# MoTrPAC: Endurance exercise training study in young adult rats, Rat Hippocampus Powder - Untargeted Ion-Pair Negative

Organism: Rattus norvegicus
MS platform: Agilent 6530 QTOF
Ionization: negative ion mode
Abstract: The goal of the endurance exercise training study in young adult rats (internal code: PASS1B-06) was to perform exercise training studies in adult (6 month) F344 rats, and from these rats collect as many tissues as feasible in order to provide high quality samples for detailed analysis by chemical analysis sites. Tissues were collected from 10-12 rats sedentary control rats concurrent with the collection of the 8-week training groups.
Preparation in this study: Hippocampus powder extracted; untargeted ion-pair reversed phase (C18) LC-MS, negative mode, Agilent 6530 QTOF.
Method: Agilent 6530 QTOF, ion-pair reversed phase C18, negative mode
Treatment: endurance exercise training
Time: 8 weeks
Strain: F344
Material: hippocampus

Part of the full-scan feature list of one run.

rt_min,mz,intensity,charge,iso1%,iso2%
0.41,980.017,2.5e5,1,22,5
0.41,982.991,3.0e4,1,20,-
0.41,955.972,2.4e4,1,24,37
0.41,965.998,5.9e3,1,20,-
1.04,201.037,5.5e3,-,-,-
1.09,1140.959,9.0e3,1,37,29
1.09,1122.852,7.1e3,-,-,-
1.11,712.947,1.2e5,1,18,39
1.11,614.965,1.1e5,1,15,35
1.11,794.955,1.1e5,1,21,41
1.11,696.972,1.0e5,1,18,35
1.11,141.025,9.9e4,1,6,-
1.11,810.930,9.6e4,1,22,50
1.11,630.939,8.8e4,1,15,36
1.11,892.938,8.1e4,1,23,54
1.11,598.990,7.8e4,1,17,26
1.11,728.922,7.2e4,1,17,51
1.11,778.980,7.0e4,1,19,35
1.11,908.912,6.5e4,1,25,58
1.11,990.920,6.4e4,1,28,54
1.11,876.962,6.3e4,1,24,41
1.11,516.982,6.2e4,1,15,24
1.11,974.945,5.7e4,1,29,52
1.11,680.998,5.6e4,-,-,-
1.11,418.999,5.6e4,1,11,17
1.11,434.974,5.5e4,1,14,24
1.11,532.957,5.5e4,1,16,35
1.11,826.905,5.1e4,1,19,58
1.11,1006.896,4.5e4,1,32,67
1.11,1072.928,4.5e4,1,40,56
1.11,1088.903,4.3e4,1,39,69
1.11,336.991,3.9e4,-,-,-
1.11,157.000,3.9e4,-,-,-
1.11,321.016,3.7e4,1,10,-
1.11,958.970,3.5e4,1,29,43
1.11,501.007,3.4e4,-,-,-
1.11,1170.910,3.3e4,1,42,70
1.11,583.015,3.3e4,1,15,-
1.11,1056.953,3.1e4,1,33,57
1.11,924.887,2.9e4,1,23,61
1.11,646.914,2.8e4,1,13,47
1.11,1186.886,2.7e4,1,48,84
1.11,403.024,2.6e4,-,-,-
1.11,1104.878,2.5e4,1,41,84
1.11,1154.935,2.5e4,1,47,69
1.11,548.931,2.0e4,1,15,45
1.11,239.008,1.9e4,-,-,-
1.11,1022.870,1.8e4,1,32,72
1.11,744.897,1.8e4,1,22,57
1.11,352.966,1.7e4,-,-,-
1.11,1138.957,1.7e4,-,-,-
1.11,682.997,1.5e4,1,19,13
1.11,842.880,1.3e4,1,17,56
1.11,223.034,1.3e4,-,-,-
1.11,862.987,1.2e4,1,23,25
1.11,59.018,1.1e4,-,-,-
1.11,814.928,1.1e4,1,21,-
1.11,1120.855,1.0e4,-,-,-
1.11,994.920,1.0e4,1,26,-
1.11,912.911,9.4e3,1,24,-
1.11,1010.895,8.8e3,1,28,25
1.11,1075.931,8.7e3,1,77,32
1.11,1122.912,8.4e3,1,61,-
1.11,1042.976,8.3e3,1,29,25
1.11,1130.909,7.9e3,1,55,-
1.11,716.946,7.8e3,-,-,-
1.11,732.920,7.6e3,-,-,-
1.11,1173.915,7.3e3,1,86,28
1.11,1189.893,6.7e3,1,116,30
1.11,1163.924,6.7e3,1,82,40
1.11,830.902,6.6e3,-,-,-
1.11,940.864,6.3e3,-,-,-
1.11,1178.904,5.9e3,1,117,-
1.11,1113.932,5.8e3,1,103,57
1.11,1080.916,5.8e3,1,92,80
1.11,944.994,5.8e3,1,40,-
1.11,254.984,5.7e3,-,-,-
1.11,1041.978,5.7e3,-,-,-
1.11,1032.923,5.5e3,-,-,-
1.11,634.939,5.4e3,-,-,-
1.11,928.886,5.3e3,-,-,-
1.11,1137.901,5.1e3,-,-,-
1.11,1048.897,5.1e3,-,-,-
1.11,1031.926,5.0e3,-,-,-
1.11,1129.912,5.0e3,-,-,-
1.11,1065.940,5.0e3,-,-,-
1.11,1026.869,4.9e3,-,-,-
1.11,1139.398,4.7e3,-,-,-
1.11,1146.882,4.7e3,-,-,-
1.11,354.966,4.7e3,-,-,-
1.11,1180.405,4.6e3,1,67,-
1.11,1162.923,4.6e3,-,-,-
1.13,860.988,3.2e4,-,-,-
1.13,763.005,2.6e4,1,24,-
1.13,450.949,2.5e4,1,12,28
1.13,665.022,1.6e4,-,-,-
1.13,305.042,1.5e4,-,-,-
1.13,896.937,1.0e4,1,24,-
1.13,338.990,7.4e3,-,-,-
1.13,503.007,6.8e3,-,-,-
1.13,829.036,4.7e3,-,-,-
1.13,1107.934,4.6e3,-,-,-
1.21,145.062,5.1e4,-,-,-
1.21,325.125,5.9e3,-,-,-
1.23,402.165,2.1e4,1,14,-
1.23,214.049,1.5e4,-,-,-
1.23,471.151,8.5e3,-,-,-
1.24,381.111,4.6e4,1,17,10
1.24,631.139,4.0e4,-,-,-
1.24,756.153,3.8e4,-,-,-
1.24,881.167,3.6e4,-,-,-
1.24,1013.254,1.5e4,-,-,-
1.24,589.093,1.3e4,-,-,-
1.24,846.194,1.0e4,-,-,-
1.24,721.180,9.6e3,-,-,-
1.24,758.151,9.4e3,-,-,-
1.26,499.052,4.2e4,-,-,-
1.26,749.081,3.3e4,-,-,-
1.26,624.066,2.5e4,-,-,-
1.26,506.123,1.6e4,-,-,-
1.26,501.049,9.5e3,-,-,-
1.26,633.136,5.7e3,-,-,-
1.28,249.022,9.3e4,1,7,9
1.28,630.121,4.4e4,-,-,-
1.28,505.106,4.0e4,-,-,-
1.28,755.135,2.5e4,-,-,-
1.28,892.259,2.3e4,1,58,-
1.28,637.191,2.2e4,-,-,-
1.28,762.207,2.0e4,-,-,-
1.28,761.189,1.9e4,-,-,-
1.28,1148.341,8.9e3,-,-,-
1.28,374.037,6.0e3,-,-,-
1.28,595.146,5.6e3,-,-,-
1.28,339.063,5.0e3,-,-,-
1.29,124.008,8.6e4,1,3,4
1.29,636.176,3.5e4,-,-,-
1.29,511.161,3.3e4,1,18,12
1.29,898.314,1.8e4,-,-,-
1.29,1160.452,1.6e4,1,54,28
1.29,767.245,1.2e4,-,-,-
1.29,643.247,1.1e4,-,-,-
1.29,380.091,1.0e4,-,-,-
1.29,79.958,9.6e3,-,-,-
1.29,1029.384,8.4e3,-,-,-
1.29,900.320,5.5e3,-,-,-
1.31,779.355,1.6e5,1,32,12
1.31,1172.563,7.6e4,1,51,20
1.31,648.285,3.9e4,1,33,10
1.31,386.147,3.4e4,-,-,-
1.31,773.300,2.5e4,1,30,14
1.31,517.216,2.3e4,1,21,7
1.31,904.369,1.9e4,1,80,-
1.31,910.424,1.6e4,1,48,-
1.31,255.077,1.4e4,-,-,-
1.31,1166.507,1.3e4,1,55,31
1.31,387.163,1.1e4,-,-,-
1.31,642.230,8.9e3,-,-,-
1.31,1035.438,7.5e3,1,50,-
1.31,1041.494,5.7e3,1,53,27
1.33,1178.617,4.9e4,1,50,17
1.33,654.341,4.1e4,1,26,-
1.33,785.410,3.7e4,1,33,-
1.33,392.201,3.2e4,1,20,-
1.33,130.063,2.5e4,1,5,-
1.33,523.271,1.9e4,1,26,-
1.33,261.132,1.8e4,1,13,-
1.33,88.041,1.3e4,-,-,-
1.33,916.479,1.2e4,1,41,-
1.33,1047.547,9.5e3,-,-,-
1.34,595.317,8.6e3,-,-,-
1.34,851.402,8.4e3,1,40,-
1.34,857.456,8.3e3,-,-,-
1.34,1045.011,5.0e3,1,28,-
1.38,313.128,5.5e3,-,-,-
1.39,595.167,5.8e3,-,-,-
1.41,647.163,8.6e3,1,18,-
1.41,736.186,8.6e3,1,26,-
1.41,323.078,8.6e3,1,18,-
1.41,877.205,6.5e3,1,21,-
1.41,778.232,6.0e3,-,-,-
1.41,919.251,5.2e3,-,-,-
1.43,605.116,2.3e4,1,18,5
1.43,464.097,2.0e4,1,13,-
1.43,281.031,1.9e4,-,-,-
1.43,140.012,1.2e4,-,-,-
1.43,887.154,1.1e4,1,20,8
1.43,788.182,9.9e3,1,33,-
1.43,1028.173,9.0e3,1,28,11
1.43,929.202,7.3e3,1,22,12
1.43,704.088,5.7e3,-,-,-
1.43,1070.220,5.5e3,1,49,-
1.43,746.135,5.4e3,1,18,-
1.43,1169.192,5.3e3,1,27,-
1.44,444.032,6.2e3,-,-,-
1.44,1191.173,4.8e3,-,-,-
1.46,1050.155,5.0e3,1,30,17
1.46,768.117,5.0e3,-,-,-
1.59,845.107,7.8e3,1,25,11
1.61,1149.127,4.7e3,1,32,13
2.02,135.032,4.8e3,-,-,-
2.27,151.027,1.4e4,1,8,-
2.37,283.164,6.2e3,-,-,-
2.37,561.170,4.6e3,1,36,61
2.39,374.157,3.1e4,1,22,4
2.39,380.178,8.3e3,1,21,-
2.39,549.216,6.3e3,1,28,-
2.39,430.224,5.9e3,-,-,-
2.39,436.244,5.1e3,1,18,-
2.39,518.246,4.8e3,1,20,-
2.41,243.063,3.6e4,1,15,3
2.41,396.139,1.4e4,1,20,-
2.41,116.929,1.1e4,1,14,-
2.42,487.132,3.0e4,1,22,7
3.64,366.999,6.0e3,1,25,-
3.67,245.971,2.1e4,-,-,-
3.69,215.961,1.0e4,-,-,-
3.69,99.926,5.8e3,-,-,-
3.72,183.971,2.1e4,1,19,-
3.72,201.981,5.2e3,-,-,-
3.74,414.127,5.2e3,-,-,-
3.75,146.046,6.3e4,1,8,1
3.75,128.036,5.5e3,-,-,-
3.77,102.056,1.0e4,-,-,-
3.77,132.924,7.5e3,-,-,-
3.77,331.046,7.1e3,1,14,-
3.82,115.921,8.6e3,-,-,-
4.25,132.030,5.2e3,-,-,-
4.32,115.921,1.5e4,-,-,-
4.32,132.924,8.7e3,-,-,-
4.32,143.976,6.8e3,1,19,-
4.32,99.926,6.0e3,-,-,-
4.34,231.956,9.8e3,1,22,6
4.67,116.929,7.2e3,-,-,-
4.68,158.939,6.3e3,-,-,-
4.82,980.017,2.7e5,1,23,4
4.82,1037.930,3.4e4,1,34,7
4.82,1079.939,1.8e4,1,35,-
4.82,1051.946,1.3e4,1,39,-
4.82,955.971,1.1e4,-,-,-
4.82,982.999,6.6e3,-,-,-
4.82,1122.958,5.9e3,-,-,-
4.93,428.027,5.6e3,1,23,-
4.95,487.100,1.5e4,1,20,7
4.95,605.036,6.4e3,1,43,-
4.95,975.207,5.0e3,1,34,-
4.97,547.121,1.9e4,1,19,-
5.30,445.054,1.7e4,1,14,5
5.55,435.958,4.7e3,1,20,-
5.57,273.038,3.0e4,1,9,-
5.57,547.083,5.1e3,-,-,-
5.68,175.025,5.1e4,1,7,2
5.68,173.010,5.2e3,-,-,-
5.70,440.106,3.0e4,1,20,4
5.70,134.048,1.0e4,1,15,-
5.72,533.187,1.1e4,1,27,-
5.72,493.018,7.2e3,1,23,16
5.72,326.111,5.4e3,-,-,-
5.73,1087.325,7.4e3,1,44,28
5.73,586.098,5.8e3,-,-,-
5.73,587.104,5.1e3,1,29,-
5.87,191.020,9.1e3,1,10,-
5.90,617.205,3.2e4,1,29,-
5.90,308.099,2.6e4,1,13,-
5.90,500.126,1.9e4,1,16,-
5.90,518.136,6.2e3,-,-,-
5.90,102.976,5.2e3,-,-,-
5.92,554.149,3.2e4,1,20,-
5.92,245.043,1.4e4,-,-,-
5.95,406.074,1.2e4,1,16,-
5.95,560.141,7.8e3,1,24,-
5.95,582.068,7.4e3,-,-,-
5.95,722.989,7.1e3,-,-,-
5.95,680.045,5.3e3,-,-,-
5.95,541.788,5.0e3,-,-,-
5.97,194.947,7.8e4,-,-,-
5.97,96.970,4.8e4,-,-,-
5.97,176.936,3.0e4,-,-,-
5.97,390.900,2.6e4,-,-,-
5.97,78.960,1.5e4,-,-,-
5.97,586.854,1.1e4,-,-,-
5.97,639.765,7.9e3,-,-,-
5.98,292.923,4.0e4,-,-,-
5.98,488.877,1.7e4,-,-,-
6.00,412.882,5.2e3,-,-,-
6.02,526.824,5.2e3,-,-,-
6.02,624.801,4.9e3,-,-,-
6.03,955.972,1.2e4,1,27,41
6.03,532.840,5.4e3,-,-,-
6.05,744.759,6.1e3,-,-,-
6.23,134.895,1.0e4,-,-,-
6.23,639.011,6.9e3,1,17,-
6.25,921.021,5.1e3,1,22,15
6.26,519.052,5.0e4,1,17,6
6.26,801.063,1.6e4,1,21,8
6.26,1061.092,8.1e3,1,36,17
6.26,779.081,6.3e3,1,27,12
6.26,541.034,5.4e3,1,22,10
6.28,259.023,7.2e3,-,-,-
6.45,1010.027,1.0e4,1,30,6
6.58,549.064,4.9e3,1,20,18
6.60,519.052,1.2e4,1,14,-
6.65,259.023,5.9e3,-,-,-
6.71,625.032,9.3e3,-,-,-
6.73,431.036,1.3e4,-,-,-
6.75,365.003,1.1e4,-,-,-
6.75,515.034,9.7e3,-,-,-
6.75,797.046,6.8e3,1,17,-
6.75,991.042,6.4e3,1,25,13
6.75,828.989,5.8e3,-,-,-
6.76,343.021,5.1e4,1,8,3
6.76,537.016,3.8e4,1,12,5
6.76,171.007,2.1e4,1,6,3
6.76,709.030,1.9e4,1,15,7
6.76,903.025,1.6e4,1,17,6
6.76,731.012,1.3e4,-,-,-
6.76,1097.020,7.8e3,1,27,12
6.76,1091.003,6.9e3,1,66,27
6.76,925.007,6.0e3,1,21,-
6.76,897.008,5.8e3,1,20,13
6.76,634.992,4.8e3,-,-,-
6.76,462.978,4.7e3,-,-,-
6.76,918.993,4.7e3,1,17,-
6.76,1112.987,4.7e3,1,26,-
6.78,558.998,6.5e3,-,-,-
6.81,866.081,1.1e4,-,-,-
6.81,844.098,9.6e3,1,65,24
6.83,500.073,3.6e4,1,18,8
6.83,672.086,3.2e4,1,28,12
6.83,1001.149,1.3e4,1,47,24
6.83,598.049,5.7e3,-,-,-
6.83,270.932,5.4e3,-,-,-
6.83,1023.132,5.3e3,1,29,-
6.83,522.054,5.2e3,-,-,-
6.83,1173.164,5.0e3,-,-,-
6.83,694.068,5.0e3,-,-,-
6.83,995.136,4.7e3,1,44,25
6.85,478.091,1.5e5,1,19,8
6.85,807.156,5.8e4,1,28,15
6.85,829.137,1.4e4,1,30,-
6.85,1136.222,1.2e4,1,44,25
6.85,823.122,1.0e4,1,29,-
6.85,566.107,8.7e3,1,27,-
6.85,1152.189,6.3e3,-,-,-
6.85,927.114,5.7e3,-,-,-
6.86,651.110,1.7e4,1,30,-
6.86,657.124,1.4e4,-,-,-
6.86,733.119,1.3e4,1,28,-
6.86,980.172,1.2e4,1,49,24
6.86,638.144,7.2e3,-,-,-
6.86,404.051,7.1e3,-,-,-
6.86,1062.184,6.4e3,-,-,-
6.86,998.145,5.8e3,-,-,-
6.88,958.191,2.0e4,1,49,25
6.88,669.081,9.0e3,1,33,54
6.90,306.077,6.8e5,1,14,5
6.90,613.161,3.6e5,1,27,14
6.90,964.208,2.3e4,1,47,24
6.90,272.089,1.3e4,1,17,-
6.90,976.164,1.1e4,1,47,67
6.90,1073.787,5.5e3,2,91,-
6.91,635.143,2.2e5,1,28,14
6.91,942.225,9.9e3,1,44,28
6.91,498.104,6.3e3,1,23,-
6.93,473.102,1.2e4,1,25,14
6.93,406.003,5.4e3,-,-,-
6.93,426.035,5.2e3,-,-,-
6.93,191.020,4.8e3,-,-,-
6.93,166.018,4.7e3,-,-,-
6.95,328.059,1.9e4,1,16,8
6.95,418.069,1.3e4,1,13,-
6.95,763.100,1.1e4,1,24,20
6.95,1076.200,8.0e3,1,51,39
6.95,881.110,7.4e3,1,26,-
6.95,607.133,7.0e3,1,26,-
6.95,476.076,6.7e3,1,16,-
6.95,747.134,5.2e3,1,24,-
6.96,440.052,2.2e4,1,17,-
6.96,769.117,1.4e4,1,29,24
6.98,536.097,8.2e3,1,28,12
6.98,574.027,5.5e3,1,28,-
6.98,462.033,5.1e3,1,20,-
6.98,686.019,5.0e3,-,-,-
6.98,897.075,4.9e3,1,26,-
7.00,446.098,4.6e3,1,23,-
7.16,796.076,8.0e3,1,30,-
7.16,906.136,5.9e3,1,31,-
7.18,774.095,3.0e4,1,35,10
7.18,892.120,1.4e4,1,33,15
7.18,969.184,6.4e3,1,54,16
7.18,685.086,5.8e3,-,-,-
7.18,963.157,4.6e3,1,50,-
7.20,1004.647,1.3e4,2,81,-
7.20,834.115,9.9e3,1,26,11
7.21,662.102,3.8e5,1,25,6
7.21,540.054,2.2e5,1,20,5
7.21,993.656,6.2e4,2,84,-
7.21,760.077,4.3e4,1,28,10
7.21,762.028,9.0e3,1,37,-
7.21,932.632,7.0e3,2,57,-
7.23,684.083,2.1e4,-,-,-
